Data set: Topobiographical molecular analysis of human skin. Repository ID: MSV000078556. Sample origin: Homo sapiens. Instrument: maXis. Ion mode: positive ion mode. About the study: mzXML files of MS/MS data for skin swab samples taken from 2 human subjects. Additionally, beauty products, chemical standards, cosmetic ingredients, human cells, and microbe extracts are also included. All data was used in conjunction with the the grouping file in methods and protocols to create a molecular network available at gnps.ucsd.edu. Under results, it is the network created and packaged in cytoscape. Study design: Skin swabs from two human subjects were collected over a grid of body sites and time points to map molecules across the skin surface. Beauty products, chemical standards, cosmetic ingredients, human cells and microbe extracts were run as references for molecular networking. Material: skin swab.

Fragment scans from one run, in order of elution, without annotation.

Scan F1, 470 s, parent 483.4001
118.0722 : 16
135.0841 : 16
135.1105 : 16
141.1114 : 23
171.1007 : 37
177.1122 : 16
187.0986 : 15
189.1110 : 41
205.1020 : 15
214.1518 : 22
221.1442 : 14
227.1288 : 100
239.1443 : 16
239.2369 : 24
259.2505 : 18
267.1514 : 28
321.2907 : 14
357.2021 : 18
445.3663 : 29
474.8703 : 15
480.2884 : 16
481.3553 : 60

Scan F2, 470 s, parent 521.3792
107.0850 : 7
129.0873 : 7
171.0994 : 12
189.1073 : 13
195.1350 : 7
227.1286 : 69
228.1283 : 14
228.7990 : 7
235.1702 : 7
240.1385 : 8
245.1390 : 36
283.1828 : 11
309.2742 : 7
313.2769 : 44
314.2761 : 16
456.2899 : 7
479.3973 : 13
483.3685 : 100
484.3724 : 65
485.3715 : 20
500.3139 : 8
507.4037 : 8

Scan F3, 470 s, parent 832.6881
133.0863 : 35
173.1562 : 13
177.1142 : 27
227.1322 : 18
235.1336 : 12
265.1623 : 22
337.1063 : 15
353.2067 : 24
357.3383 : 19
365.1273 : 14
399.2431 : 12
401.3569 : 16
441.2804 : 18
467.2885 : 12
523.3594 : 28
566.3544 : 16
592.3526 : 12
815.6118 : 100
816.6116 : 67
817.6001 : 19
817.6512 : 14
829.5619 : 15

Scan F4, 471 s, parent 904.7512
107.0848 : 53
117.0891 : 55
157.1185 : 58
159.1386 : 55
173.1550 : 92
231.1945 : 100
232.1978 : 65
233.1713 : 65
237.1684 : 60
249.1470 : 58
340.2214 : 58
342.2450 : 60
391.2430 : 60
493.3430 : 55
535.2945 : 65
597.4492 : 58
852.6067 : 73
885.5985 : 68
886.5514 : 60
887.6711 : 65
888.6923 : 63
902.6552 : 87

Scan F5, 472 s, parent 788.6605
133.0856 : 46
172.1191 : 9
177.1133 : 36
218.0623 : 9
221.1413 : 18
265.1649 : 17
283.2662 : 12
309.1830 : 23
313.3102 : 24
357.3382 : 31
358.3357 : 10
365.1382 : 35
397.2438 : 16
399.2511 : 9
507.4252 : 13
547.3208 : 12
683.5176 : 10
771.5807 : 100
772.5842 : 54
773.5848 : 20
785.5367 : 10
786.5410 : 14

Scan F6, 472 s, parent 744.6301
97.1035 : 22
108.0870 : 19
133.0867 : 31
135.1035 : 20
177.1098 : 30
202.1203 : 20
221.1372 : 33
225.2551 : 21
243.1786 : 39
261.2054 : 23
290.2374 : 27
307.1603 : 22
309.1832 : 22
313.3077 : 20
337.0967 : 36
353.2413 : 19
357.3310 : 48
483.3671 : 21
727.5500 : 100
728.5618 : 58
733.4995 : 20
742.6469 : 19

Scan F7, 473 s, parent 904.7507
116.0801 : 17
149.1283 : 15
173.1196 : 25
173.1535 : 88
174.1508 : 16
175.1328 : 16
181.1180 : 16
231.1983 : 100
232.1956 : 34
233.1759 : 35
285.1387 : 16
289.2386 : 40
291.2161 : 31
341.1242 : 16
347.2794 : 47
352.1847 : 16
402.9064 : 16
433.2981 : 15
558.3113 : 18
887.6694 : 57
888.6786 : 32
901.6395 : 16

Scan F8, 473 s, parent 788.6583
117.0956 : 25
133.0828 : 24
143.1131 : 31
163.1464 : 25
177.1125 : 28
195.1211 : 24
221.1324 : 29
245.0498 : 29
254.9993 : 26
307.2008 : 24
353.2152 : 38
359.2002 : 25
365.1469 : 24
395.3635 : 24
427.2933 : 25
449.3260 : 100
455.3235 : 27
604.5020 : 24
771.5761 : 45
772.5798 : 38
772.6233 : 27
786.5621 : 40

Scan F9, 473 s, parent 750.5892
115.1139 : 27
131.0874 : 27
169.0809 : 31
173.1510 : 79
177.1098 : 38
189.1466 : 28
195.1073 : 35
243.1798 : 30
269.7248 : 32
301.1051 : 28
337.1087 : 74
349.1819 : 32
365.1351 : 46
365.7829 : 31
403.0540 : 33
419.2638 : 33
495.3588 : 53
533.0154 : 30
581.8748 : 38
669.3393 : 30
746.5943 : 49
747.5864 : 100

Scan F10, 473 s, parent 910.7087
109.0669 : 27
115.1118 : 27
141.1198 : 37
142.0780 : 35
174.1541 : 29
227.1359 : 27
273.1674 : 27
365.1413 : 28
389.8286 : 31
486.3860 : 26
506.3535 : 32
545.7828 : 26
563.3868 : 28
604.2918 : 26
653.3361 : 28
659.4639 : 37
711.4613 : 28
838.4890 : 27
905.7007 : 32
906.7002 : 100
907.7010 : 97
908.7021 : 44

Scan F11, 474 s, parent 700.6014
117.0935 : 6
133.0844 : 18
163.0750 : 7
177.1112 : 26
221.1375 : 12
222.1468 : 6
265.1635 : 14
269.2841 : 5
309.1910 : 9
313.3100 : 18
327.2062 : 5
353.2146 : 8
357.3362 : 10
358.3370 : 7
397.2423 : 6
419.2273 : 5
459.2825 : 6
463.4286 : 6
683.5322 : 100
684.5317 : 40
685.5386 : 8
697.4568 : 7

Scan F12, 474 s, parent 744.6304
87.0494 : 15
128.0661 : 14
133.0852 : 31
137.1100 : 14
145.1037 : 14
177.1107 : 15
215.1626 : 13
233.1754 : 15
309.1939 : 14
313.3110 : 21
333.9214 : 14
337.1093 : 55
357.3326 : 21
397.3150 : 13
503.3017 : 16
640.4971 : 18
727.5552 : 100
728.5542 : 54
728.6509 : 15
729.5480 : 27
741.4803 : 18
742.5435 : 15

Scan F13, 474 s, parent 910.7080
110.1014 : 25
173.1621 : 28
174.2044 : 33
219.1384 : 26
233.1767 : 24
269.1505 : 26
284.1929 : 28
323.2074 : 23
327.2555 : 28
361.1852 : 26
385.2573 : 24
391.2157 : 23
447.2934 : 23
509.4723 : 29
567.2067 : 26
569.3158 : 23
573.3315 : 29
579.3790 : 23
671.4862 : 23
816.4877 : 29
906.6971 : 100
907.7001 : 52

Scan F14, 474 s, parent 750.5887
95.0864 : 57
115.1118 : 60
143.1060 : 60
187.1504 : 62
215.1539 : 57
241.1996 : 67
243.1613 : 55
248.9024 : 55
249.2099 : 52
295.1903 : 55
298.7398 : 69
313.1676 : 52
337.1014 : 93
348.2000 : 52
365.1322 : 55
421.3568 : 55
438.2631 : 52
542.3929 : 62
652.9654 : 67
746.5727 : 74
747.5344 : 100
748.4868 : 64

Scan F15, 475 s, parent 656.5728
117.0892 : 7
133.0860 : 15
177.1118 : 17
191.1453 : 7
221.1389 : 15
225.2599 : 9
269.2819 : 7
283.1787 : 7
309.1932 : 7
313.3096 : 8
314.3095 : 6
353.2177 : 8
357.3385 : 15
401.3613 : 8
415.2543 : 14
507.4225 : 8
518.8948 : 6
552.4576 : 7
595.4742 : 6
639.5031 : 100
640.5064 : 40
641.5125 : 9

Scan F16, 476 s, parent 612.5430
101.0635 : 4
110.1076 : 4
133.0867 : 11
151.1161 : 4
177.1103 : 15
221.1396 : 9
222.1418 : 9
259.1275 : 4
265.1656 : 6
269.2842 : 5
283.1712 : 8
313.3092 : 12
332.1036 : 4
357.3369 : 6
371.2286 : 16
439.3408 : 4
441.3769 : 5
455.3817 : 5
507.4270 : 4
595.4773 : 100
596.4833 : 32
597.4801 : 9

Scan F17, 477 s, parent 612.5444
133.0860 : 17
177.1121 : 14
178.1175 : 2
221.1385 : 6
225.2576 : 3
265.1646 : 4
269.2839 : 2
309.1881 : 3
313.3113 : 10
314.3103 : 3
327.2013 : 2
353.2170 : 2
357.3379 : 10
358.3365 : 4
371.2278 : 13
372.2312 : 4
401.3629 : 3
507.4248 : 3
551.4465 : 2
595.4786 : 100
596.4815 : 31
597.4813 : 6

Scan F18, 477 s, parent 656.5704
133.0864 : 19
165.1231 : 10
177.1116 : 18
203.1846 : 11
215.1481 : 12
221.1445 : 23
224.1525 : 10
233.1680 : 9
239.1457 : 9
297.1406 : 11
308.0762 : 10
313.3060 : 13
339.1024 : 13
357.3327 : 10
415.2629 : 10
508.4363 : 9
639.5049 : 100
640.5081 : 47
641.5047 : 13
646.9641 : 11
653.4608 : 10
654.4771 : 11

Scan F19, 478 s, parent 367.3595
95.0856 : 3
117.0704 : 3
119.0868 : 2
130.0809 : 3
133.1017 : 7
145.1016 : 8
159.1169 : 4
173.1310 : 3
193.1959 : 3
199.1506 : 2
203.1818 : 2
205.1947 : 2
217.1944 : 2
241.1958 : 2
243.0988 : 3
245.2243 : 2
247.2370 : 3
259.2401 : 2
261.2524 : 3
365.1366 : 100

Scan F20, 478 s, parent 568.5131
111.1225 : 4
121.1052 : 4
125.1334 : 5
133.0864 : 13
135.1016 : 3
149.1041 : 4
177.1100 : 17
221.1403 : 8
225.2580 : 4
227.2050 : 4
269.2821 : 6
313.3078 : 9
327.2036 : 27
357.3358 : 10
385.1988 : 4
461.3083 : 4
507.4303 : 5
533.4407 : 4
551.4508 : 100
552.4550 : 35
553.4570 : 12
565.3522 : 4

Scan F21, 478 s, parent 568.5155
117.0900 : 2
133.0862 : 12
134.0894 : 3
177.1121 : 10
178.1171 : 3
221.1375 : 10
222.1448 : 2
225.2567 : 2
265.1644 : 3
269.2828 : 4
283.1786 : 4
309.1915 : 2
313.3105 : 8
314.3145 : 2
327.2029 : 14
328.2080 : 3
357.3369 : 8
358.3409 : 2
551.4521 : 100
552.4554 : 28
553.4579 : 10
554.4625 : 2

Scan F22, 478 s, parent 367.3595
105.0692 : 5
129.0693 : 2
131.0852 : 2
133.1004 : 6
145.1047 : 3
146.1100 : 3
159.1171 : 4
160.1177 : 3
173.1293 : 3
241.1969 : 5
247.2415 : 3
365.1370 : 100
365.1998 : 2

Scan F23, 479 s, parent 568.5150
133.0863 : 12
141.1641 : 2
177.1127 : 13
221.1382 : 5
265.1641 : 2
269.2844 : 3
309.1906 : 3
313.3090 : 8
314.3158 : 2
327.2021 : 15
328.2062 : 3
357.3347 : 9
463.3947 : 2
507.4261 : 3
551.4517 : 100
552.4532 : 31
553.4554 : 6

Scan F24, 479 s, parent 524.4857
133.0854 : 11
177.1113 : 10
221.1389 : 3
225.2550 : 2
265.1610 : 2
283.1747 : 16
284.1826 : 3
313.3097 : 9
314.3115 : 3
357.3370 : 6
358.3371 : 2
419.3691 : 2
463.3966 : 2
507.4253 : 100
508.4282 : 26
509.4282 : 9

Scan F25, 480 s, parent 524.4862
133.0859 : 12
177.1124 : 10
221.1388 : 3
225.2576 : 2
239.1460 : 2
265.1682 : 3
283.1755 : 20
284.1764 : 4
313.3107 : 10
314.3129 : 3
357.3364 : 7
419.3717 : 2
507.4259 : 100
508.4292 : 35
509.4289 : 9

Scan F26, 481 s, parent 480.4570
133.0854 : 17
134.0892 : 2
141.1652 : 2
177.1122 : 7
221.1382 : 3
239.1485 : 25
240.1517 : 3
241.1555 : 2
269.2841 : 3
313.3090 : 7
314.3059 : 3
357.3386 : 4
375.3498 : 4
419.3755 : 3
463.3999 : 100
464.4036 : 30
465.4082 : 6

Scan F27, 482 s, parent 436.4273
111.1208 : 2
117.0914 : 2
133.0865 : 17
155.1749 : 4
177.1134 : 7
195.1226 : 37
197.1304 : 2
313.3136 : 3
314.3197 : 3
357.3355 : 5
375.3310 : 3
376.3495 : 2
389.3384 : 2
419.3726 : 100
420.3757 : 29
421.3781 : 9
422.3815 : 3

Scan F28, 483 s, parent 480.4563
111.1148 : 5
133.0853 : 10
141.1625 : 10
174.1441 : 5
177.1135 : 14
197.1206 : 6
203.1565 : 6
221.1419 : 6
221.1712 : 6
222.1598 : 5
239.1492 : 39
291.2177 : 7
313.3113 : 14
357.3331 : 13
435.3664 : 9
449.8299 : 6
463.4007 : 100
464.4025 : 41
465.4088 : 9
466.4214 : 7
476.2932 : 6
478.3652 : 6

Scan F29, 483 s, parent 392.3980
111.1156 : 3
117.0903 : 3
127.1477 : 4
132.0934 : 3
133.0868 : 36
136.0900 : 3
137.1316 : 3
139.1477 : 5
141.1621 : 9
151.0971 : 96
152.1005 : 5
167.0347 : 5
195.1244 : 5
223.1774 : 3
225.2610 : 8
227.1872 : 3
295.2555 : 3
313.3049 : 7
355.3226 : 3
375.3468 : 100
376.3524 : 28
377.3560 : 6

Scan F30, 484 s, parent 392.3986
107.0697 : 4
127.1488 : 3
133.0860 : 33
141.1615 : 3
151.0967 : 100
152.0986 : 8
169.1945 : 4
225.2601 : 2
269.2855 : 2
313.3091 : 6
375.3470 : 90
375.4360 : 2
376.3508 : 23
377.3525 : 5

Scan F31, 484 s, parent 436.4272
100.9696 : 5
101.0256 : 5
111.1151 : 6
127.1453 : 7
133.0863 : 22
137.1286 : 6
141.1648 : 5
177.1124 : 19
195.1221 : 33
196.1252 : 5
198.9895 : 5
205.1619 : 5
215.0753 : 5
225.2539 : 5
313.3088 : 15
314.3263 : 8
331.3216 : 7
337.2285 : 5
419.3748 : 100
420.3767 : 29
421.3837 : 9
434.3254 : 6

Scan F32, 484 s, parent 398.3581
95.0477 : 96
105.0679 : 81
129.0725 : 88
168.0975 : 81
175.0137 : 73
204.1863 : 81
217.1963 : 88
260.2458 : 77
289.2901 : 73
296.2917 : 69
333.1735 : 85
355.1987 : 77
355.3373 : 100
360.9548 : 73
365.3232 : 81
395.3778 : 69
395.8423 : 73
396.3052 : 77

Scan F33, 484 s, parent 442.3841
109.0982 : 83
133.0662 : 100
133.1006 : 83
138.1386 : 83
147.1176 : 91
161.1364 : 91
177.1600 : 87
199.0400 : 87
209.1366 : 96
241.1658 : 83
247.1647 : 87
344.2971 : 96
395.3440 : 83
423.3169 : 70
425.0165 : 65
427.3494 : 78
439.2869 : 83

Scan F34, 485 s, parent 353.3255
152.1002 : 76
203.1873 : 100
238.9825 : 84
252.1468 : 80
295.2277 : 80
295.2846 : 88
312.3306 : 76
331.2943 : 96
351.2062 : 80
351.2772 : 76

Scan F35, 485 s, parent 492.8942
115.1127 : 24
173.1534 : 74
199.1324 : 16
214.1564 : 17
231.1935 : 26
233.1748 : 21
243.1764 : 44
269.7193 : 17
272.1943 : 27
315.2856 : 20
330.7374 : 23
371.2445 : 21
473.3636 : 20
481.8715 : 42
482.3747 : 52
482.8855 : 29
484.3471 : 100
484.8502 : 34
485.3515 : 32
490.3819 : 41
490.8871 : 24
491.3860 : 16

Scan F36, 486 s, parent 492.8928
115.1110 : 46
117.0898 : 21
173.1534 : 63
174.1577 : 16
175.1347 : 18
214.1548 : 24
231.1940 : 21
233.1756 : 29
241.2007 : 14
243.1724 : 15
272.1971 : 21
301.2140 : 22
327.7627 : 15
347.2760 : 25
481.8716 : 82
482.3701 : 34
482.8680 : 46
484.3487 : 100
484.8476 : 46
485.3492 : 33
490.3855 : 32
490.8837 : 15

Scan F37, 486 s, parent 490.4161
115.0777 : 18
115.1114 : 29
117.0923 : 13
173.1539 : 38
174.1554 : 14
185.1317 : 11
214.1525 : 28
215.1322 : 11
231.1949 : 15
233.1753 : 16
241.1996 : 18
269.7187 : 11
272.1957 : 18
298.7369 : 20
453.3446 : 14
481.8706 : 100
482.0112 : 12
482.3763 : 65
482.8675 : 26
484.3456 : 63
484.8479 : 30
485.3510 : 21

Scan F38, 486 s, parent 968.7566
116.1102 : 17
117.0934 : 17
125.0956 : 19
149.1332 : 17
175.1267 : 18
180.0947 : 19
210.0720 : 16
213.1696 : 17
231.1901 : 16
338.1015 : 17
459.3203 : 17
461.3337 : 17
622.4365 : 23
623.3328 : 32
706.4061 : 20
738.5323 : 17
776.5890 : 17
899.5100 : 17
963.7231 : 37
964.7426 : 100
965.7412 : 74
966.7307 : 41

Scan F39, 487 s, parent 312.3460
105.0337 : 30
149.0599 : 100
151.8576 : 21
199.1409 : 21
231.0390 : 18
247.0833 : 18
250.1771 : 19
282.1887 : 26
286.1872 : 19
289.1716 : 20
295.0263 : 17

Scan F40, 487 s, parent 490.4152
115.1111 : 17
116.1145 : 12
117.0897 : 14
173.1542 : 50
214.1555 : 12
231.1973 : 14
233.1746 : 21
269.7196 : 15
289.2325 : 12
298.7322 : 15
301.2195 : 14
301.7128 : 14
347.2724 : 12
369.2669 : 10
371.2421 : 16
453.3537 : 9
481.8701 : 100
482.3763 : 59
482.8710 : 29
484.3507 : 50
484.8536 : 22
485.3543 : 13

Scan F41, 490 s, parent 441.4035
107.0841 : 70
109.0638 : 58
109.0919 : 63
112.0817 : 47
122.1006 : 51
129.0693 : 56
135.1183 : 47
145.1013 : 56
149.0948 : 56
159.1219 : 70
163.1170 : 77
177.1267 : 49
191.1510 : 47
192.1785 : 54
203.1449 : 100
213.1754 : 56
226.8125 : 67
241.1904 : 49
277.2144 : 60
295.0468 : 51
361.3401 : 54
374.2749 : 56

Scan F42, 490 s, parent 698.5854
105.0271 : 11
111.1197 : 9
113.0858 : 11
131.0942 : 11
133.0937 : 9
163.0759 : 18
168.0974 : 11
175.1335 : 11
186.1237 : 12
265.1521 : 12
270.2737 : 10
279.7160 : 10
283.1715 : 11
311.2940 : 100
312.2977 : 31
343.1458 : 12
444.8464 : 11
468.2734 : 10
487.2459 : 11
681.5144 : 29
695.4890 : 14
696.9918 : 10

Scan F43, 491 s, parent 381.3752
95.0857 : 77
105.0706 : 77
109.1006 : 48
119.0876 : 52
126.1496 : 50
133.1012 : 100
135.1198 : 58
139.1480 : 85
143.0854 : 52
147.1131 : 50
157.1012 : 67
159.1148 : 63
173.1322 : 83
187.1504 : 58
213.1647 : 50
218.2122 : 52
250.0904 : 54
261.2698 : 52
262.2651 : 63
263.0845 : 63
273.2586 : 73
287.2710 : 75

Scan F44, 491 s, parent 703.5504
131.0715 : 5
143.1036 : 6
163.0736 : 7
227.1287 : 11
228.1349 : 4
291.1223 : 4
309.2792 : 4
338.1016 : 4
343.1543 : 5
355.0674 : 4
360.1869 : 6
361.1828 : 8
365.1366 : 100
366.1437 : 8
401.2255 : 5
496.3800 : 8
683.3726 : 4
700.4828 : 4
700.5205 : 5
700.5577 : 6
700.9843 : 4
701.5064 : 5

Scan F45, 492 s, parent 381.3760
105.0708 : 36
123.1158 : 31
133.1011 : 83
145.1011 : 81
147.1158 : 32
149.1284 : 33
159.1173 : 100
161.1330 : 60
165.1615 : 37
167.1785 : 33
173.1336 : 56
185.1381 : 34
201.1649 : 57
221.2266 : 31
227.1777 : 31
241.1900 : 42
255.2097 : 71
261.2550 : 83
283.2472 : 48
302.2899 : 39
315.2964 : 36
379.3188 : 42

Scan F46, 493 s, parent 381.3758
105.0699 : 33
108.0892 : 51
130.0729 : 29
145.1011 : 100
146.1096 : 30
147.1177 : 48
149.1300 : 34
159.1173 : 93
161.1307 : 39
173.1313 : 55
199.1500 : 48
203.1808 : 34
221.2183 : 34
227.1836 : 56
233.2349 : 34
241.1952 : 42
244.2135 : 30
261.2556 : 44
263.2791 : 30
275.2726 : 36
290.0278 : 38
299.2797 : 30

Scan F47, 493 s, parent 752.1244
115.1122 : 46
117.0894 : 13
133.1006 : 12
163.1516 : 13
173.1560 : 16
175.1436 : 13
203.1422 : 13
207.2232 : 12
233.1759 : 13
330.2441 : 17
365.1342 : 21
449.7242 : 13
669.4904 : 14
743.0621 : 16
744.5153 : 13
745.5518 : 13
749.4072 : 29
749.4794 : 100
749.5780 : 18
750.4069 : 22
750.4858 : 53
750.5682 : 20

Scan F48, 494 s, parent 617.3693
142.9357 : 24
151.0295 : 22
169.9689 : 17
199.1158 : 16
243.1282 : 17
283.1717 : 16
287.1447 : 20
295.6996 : 29
302.1689 : 20
307.1418 : 17
337.2650 : 16
341.7564 : 16
366.1560 : 16
406.7550 : 16
489.3463 : 18
497.3792 : 100
514.3848 : 17
538.4669 : 27
606.9440 : 29
609.4153 : 18
609.9456 : 18
615.4444 : 31

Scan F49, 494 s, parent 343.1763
104.9335 : 5
104.9966 : 6
105.0340 : 48
106.0359 : 5
117.0698 : 7
131.0829 : 6
163.0747 : 100
164.0808 : 10
165.0772 : 6
167.0012 : 7
176.0225 : 5
203.0459 : 5
331.9118 : 5
340.3941 : 6
341.1245 : 5
341.3914 : 13

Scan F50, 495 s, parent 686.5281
95.0865 : 12
97.1075 : 18
101.0695 : 12
107.0819 : 19
125.0990 : 22
189.1116 : 15
227.1309 : 81
245.1320 : 17
313.2663 : 15
397.2218 : 63
398.2253 : 13
413.2181 : 31
415.2334 : 75
416.2380 : 26
481.3549 : 12
483.3696 : 100
484.3741 : 44
485.3763 : 12
638.4561 : 14
653.4571 : 90
654.4664 : 48
669.4608 : 16

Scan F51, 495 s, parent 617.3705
133.0898 : 100
141.1671 : 41
159.1237 : 34
195.0602 : 53
221.1369 : 94
232.1298 : 34
237.0720 : 36
243.1521 : 36
309.1975 : 47
449.7705 : 39
453.3448 : 34
480.7961 : 84
481.2860 : 37
497.3806 : 70
599.5413 : 34
606.9395 : 80
607.4389 : 87
607.9312 : 59
608.4443 : 46
609.4136 : 60
610.4179 : 56
615.4513 : 97

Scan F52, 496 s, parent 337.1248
109.1003 : 25
151.1040 : 22
202.9665 : 19
221.1207 : 21
268.2771 : 23
298.3094 : 100
299.3212 : 34
303.2239 : 27
304.1872 : 23
335.3108 : 21

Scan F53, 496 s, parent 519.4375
117.0923 : 18
173.1528 : 50
175.1341 : 14
191.1620 : 12
193.1574 : 15
214.1534 : 20
231.1955 : 39
243.1711 : 13
269.7177 : 26
270.2173 : 12
301.2126 : 16
311.2948 : 12
389.2956 : 12
504.4055 : 12
510.8874 : 100
511.3889 : 81
511.9037 : 28
512.3965 : 20
513.3709 : 50
513.8658 : 37
516.3975 : 20
517.3958 : 12

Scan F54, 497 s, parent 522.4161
115.0769 : 23
115.1111 : 22
173.1528 : 49
174.1608 : 19
186.1212 : 14
214.1480 : 22
231.1968 : 25
272.2019 : 15
330.2335 : 16
390.2573 : 13
414.8267 : 14
484.3456 : 14
510.8915 : 100
511.3940 : 76
511.8963 : 73
513.3696 : 90
513.8708 : 38
514.3728 : 37
514.8729 : 15
519.4103 : 78
519.9065 : 64
520.3992 : 23

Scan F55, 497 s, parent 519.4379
117.0911 : 7
173.1545 : 23
175.1315 : 10
214.1590 : 9
231.1920 : 12
233.1733 : 13
241.2044 : 10
270.2229 : 8
272.2023 : 9
298.7386 : 19
301.2169 : 11
311.2183 : 8
347.2782 : 7
447.2798 : 8
485.3342 : 9
510.8923 : 100
511.3936 : 40
511.9012 : 22
512.3987 : 8
513.3719 : 44
513.8704 : 14
514.3771 : 7

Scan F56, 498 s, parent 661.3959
115.0800 : 15
142.9373 : 31
177.0502 : 14
195.0622 : 14
227.2022 : 17
236.1534 : 18
239.0909 : 32
241.0981 : 17
253.1522 : 14
264.1834 : 15
288.1485 : 14
327.7524 : 14
361.2589 : 21
482.3501 : 14
497.3862 : 19
541.4098 : 100
549.3800 : 14
558.3981 : 21
581.3195 : 14
584.4156 : 16
658.4982 : 19
658.6044 : 14

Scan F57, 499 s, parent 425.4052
105.0701 : 46
109.0998 : 63
119.0848 : 46
121.1003 : 56
123.1168 : 45
133.1005 : 56
135.1174 : 36
145.1017 : 45
161.1344 : 36
191.1771 : 64
203.1770 : 42
205.1946 : 100
215.1804 : 39
217.1952 : 71
231.2117 : 42
243.2134 : 49
259.2455 : 45
271.2442 : 54
329.2856 : 42
341.2840 : 42
407.3668 : 58
408.3707 : 35

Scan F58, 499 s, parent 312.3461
105.0336 : 25
131.0647 : 15
135.0458 : 22
139.9837 : 16
149.0603 : 100
149.1322 : 19
158.0745 : 16
167.1424 : 17
175.1109 : 15
201.1295 : 18
215.1364 : 18
257.1916 : 22
257.2458 : 16
293.2294 : 19
299.6752 : 16

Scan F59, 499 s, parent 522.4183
115.1119 : 38
173.1528 : 48
214.1552 : 32
231.1959 : 24
243.1765 : 22
270.2204 : 13
272.1950 : 12
298.7435 : 14
299.2361 : 12
301.2134 : 14
330.2370 : 12
359.2620 : 11
510.8915 : 57
511.3933 : 100
511.8928 : 45
512.3884 : 20
513.3696 : 51
513.8760 : 51
514.3745 : 48
519.4047 : 47
519.9083 : 48
520.4082 : 21

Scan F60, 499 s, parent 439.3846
95.0848 : 48
104.0635 : 48
107.0863 : 72
109.0670 : 54
109.1026 : 48
119.0811 : 78
120.0921 : 52
121.1018 : 72
124.0902 : 48
135.1128 : 84
145.1013 : 58
149.1341 : 62
153.0925 : 52
158.0970 : 50
161.1363 : 48
187.1477 : 54
189.1668 : 74
201.1633 : 50
321.1233 : 52
342.2709 : 50
419.3802 : 76
421.3459 : 100

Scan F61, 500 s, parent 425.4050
107.0870 : 29
121.1024 : 32
135.1146 : 32
143.0894 : 29
163.1471 : 46
177.1657 : 57
179.1419 : 29
179.1838 : 32
189.1659 : 31
191.1790 : 52
203.1802 : 28
205.1952 : 61
217.1958 : 60
231.2137 : 38
243.2096 : 32
245.2229 : 29
247.2009 : 34
271.2402 : 38
355.2997 : 29
407.3662 : 100
408.3713 : 51
423.3617 : 37

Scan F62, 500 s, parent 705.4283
105.0292 : 4
142.9386 : 4
144.9337 : 4
195.0635 : 8
199.0904 : 8
221.1354 : 4
239.0859 : 11
243.1151 : 4
268.0328 : 4
291.2092 : 4
310.2786 : 6
365.1356 : 100
366.1393 : 17
541.4050 : 7
579.3646 : 5
585.4338 : 33
586.4357 : 12
587.4355 : 8
603.4312 : 6
604.4540 : 5
605.4460 : 5
606.4591 : 4

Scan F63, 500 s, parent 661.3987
125.0943 : 49
142.9371 : 43
193.0445 : 37
227.1275 : 73
239.0857 : 33
245.1399 : 57
313.2690 : 56
314.2796 : 41
369.2260 : 83
370.2284 : 37
387.2349 : 100
388.2404 : 63
455.3728 : 64
483.3690 : 59
484.3681 : 39
541.4088 : 88
542.4067 : 41
543.4155 : 51
623.4907 : 35
625.4698 : 88
626.4625 : 49
643.4752 : 33
